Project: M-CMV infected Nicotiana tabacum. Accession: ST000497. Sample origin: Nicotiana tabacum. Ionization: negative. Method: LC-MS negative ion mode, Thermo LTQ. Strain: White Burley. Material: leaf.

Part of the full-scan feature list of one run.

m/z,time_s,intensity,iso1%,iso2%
976.2,342,1.9e3,-,-
983.2,342,1.3e3,-,-
811.9,342,1.1e3,-,-
820.8,342,4.6e3,-,-
400.3,342,3.0e3,-,-
141.1,342,2.5e3,-,-
780.5,342,2.4e3,-,-
251.3,342,1.9e3,-,-
250.4,342,1.5e3,-,-
315.1,342,1.4e3,-,-
382.4,342,1.3e3,-,-
197.1,342,1.3e3,-,-
512.8,343,5.7e3,-,-
526.5,343,4.6e3,-,-
964.4,343,2.8e3,-,-
419.6,343,2.7e3,-,-
795.3,343,2.7e3,-,-
613.5,343,2.6e3,-,-
910.6,343,2.4e3,-,-
369.6,343,1.9e3,-,-
555.6,343,1.7e3,-,-
312.4,343,1.4e3,-,-
511.5,343,5.7e3,-,-
853.9,343,3.8e3,-,-
978.7,343,3.5e3,-,-
535.3,343,3.4e3,-,-
981.5,343,2.9e3,-,-
481.5,343,2.5e3,-,-
385.3,343,2.3e3,-,-
614.7,343,2.0e3,-,-
328.6,343,1.9e3,-,-
798.5,343,1.7e3,-,-
674.1,343,1.6e3,-,-
730.9,343,1.5e3,-,-
879.1,343,1.3e3,-,-
521.8,343,1.3e3,-,-
656.7,344,3.7e3,-,-
967.7,344,3.1e3,-,-
883.6,344,2.2e3,-,-
439.4,344,1.3e3,-,-
611.2,344,1.3e3,-,-
990.5,344,1.2e3,-,-
352.2,345,4.8e3,-,-
464.7,345,4.7e3,-,-
733.8,345,4.3e3,-,-
477.6,345,2.7e3,-,-
796.6,345,2.2e3,-,-
972.0,345,2.1e3,-,-
673.2,345,2.0e3,-,-
462.8,345,2.0e3,-,-
294.4,345,1.7e3,-,-
496.5,345,1.2e3,-,-
854.6,345,4.4e3,-,-
581.5,345,3.6e3,-,-
296.5,345,2.5e3,-,-
968.5,345,2.4e3,-,-
355.4,345,2.4e3,-,-
408.3,345,2.4e3,-,-
804.7,345,2.1e3,-,-
869.9,345,1.8e3,86,-
684.9,345,1.7e3,-,-
303.4,345,1.6e3,-,-
846.9,345,1.6e3,-,-
390.0,345,1.5e3,-,-
295.5,345,5.7e3,-,-
144.3,345,5.4e3,-,-
627.6,345,3.4e3,-,-
966.8,345,3.1e3,-,-
365.5,345,2.8e3,-,-
619.4,345,2.5e3,-,-
383.5,345,2.4e3,-,-
777.5,345,2.3e3,-,-
363.3,345,2.0e3,-,-
993.6,345,2.0e3,-,-
541.6,345,1.9e3,-,-
300.6,345,1.7e3,-,-
694.9,345,1.5e3,-,-
877.7,346,4.2e3,-,-
673.8,346,4.1e3,-,-
368.4,346,3.6e3,-,-
725.7,346,3.1e3,-,-
308.5,346,2.9e3,-,-
582.5,346,2.7e3,-,-
463.6,346,2.5e3,-,-
443.4,346,2.4e3,-,-
228.6,346,2.3e3,-,-
504.6,346,2.2e3,-,-
977.3,346,2.2e3,-,-
223.1,346,2.1e3,-,-
771.6,346,2.0e3,-,-
98.1,346,1.7e3,-,-
110.9,346,1.4e3,-,-
665.3,346,5.2e3,-,-
409.4,346,4.5e3,37,-
476.6,346,4.1e3,-,-
935.7,346,4.0e3,-,-
679.2,346,3.2e3,-,-
602.4,346,3.1e3,-,-
934.8,346,2.9e3,-,-
633.7,346,2.1e3,-,-
